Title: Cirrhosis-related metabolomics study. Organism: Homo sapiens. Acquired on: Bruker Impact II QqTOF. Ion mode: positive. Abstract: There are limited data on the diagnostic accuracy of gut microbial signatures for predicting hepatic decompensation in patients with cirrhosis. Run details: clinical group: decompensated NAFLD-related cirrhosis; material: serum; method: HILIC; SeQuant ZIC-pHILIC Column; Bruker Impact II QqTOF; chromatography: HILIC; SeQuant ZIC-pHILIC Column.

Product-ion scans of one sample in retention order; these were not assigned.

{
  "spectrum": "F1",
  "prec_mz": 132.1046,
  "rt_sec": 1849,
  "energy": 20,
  "Mz": [86.0963],
  "abundance": [100.0]
}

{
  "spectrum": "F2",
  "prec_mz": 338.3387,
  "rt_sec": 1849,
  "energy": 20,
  "Mz": [90.0548,338.3398],
  "abundance": [65.4,100.0]
}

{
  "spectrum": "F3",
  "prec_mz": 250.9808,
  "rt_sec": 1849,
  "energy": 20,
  "Mz": [196.9647,223.9754,241.9880],
  "abundance": [63.0,100.0,85.3]
}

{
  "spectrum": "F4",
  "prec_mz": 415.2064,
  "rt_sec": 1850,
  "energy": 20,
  "Mz": [119.0842],
  "abundance": [100.0]
}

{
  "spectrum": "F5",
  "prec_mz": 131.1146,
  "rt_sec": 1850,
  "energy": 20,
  "Mz": [86.0963],
  "abundance": [100.0]
}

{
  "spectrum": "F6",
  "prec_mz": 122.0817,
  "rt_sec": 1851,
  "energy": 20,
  "Mz": [122.0963],
  "abundance": [100.0]
}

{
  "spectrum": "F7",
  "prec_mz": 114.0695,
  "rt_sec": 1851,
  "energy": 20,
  "Mz": [70.0649,114.0667],
  "abundance": [63.4,100.0]
}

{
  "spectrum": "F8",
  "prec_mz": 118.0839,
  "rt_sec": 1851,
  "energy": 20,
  "Mz": [72.0807],
  "abundance": [100.0]
}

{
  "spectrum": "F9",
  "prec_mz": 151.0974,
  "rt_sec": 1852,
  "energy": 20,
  "Mz": [150.0906],
  "abundance": [100.0]
}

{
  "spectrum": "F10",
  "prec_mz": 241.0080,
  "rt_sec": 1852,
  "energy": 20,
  "Mz": [241.0027],
  "abundance": [100.0]
}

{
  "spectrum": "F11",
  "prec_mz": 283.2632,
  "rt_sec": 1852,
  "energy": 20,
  "Mz": [73.0278],
  "abundance": [100.0]
}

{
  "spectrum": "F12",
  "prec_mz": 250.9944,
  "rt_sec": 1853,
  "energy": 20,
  "Mz": [196.9655,223.9764,241.9870],
  "abundance": [57.3,100.0,70.8]
}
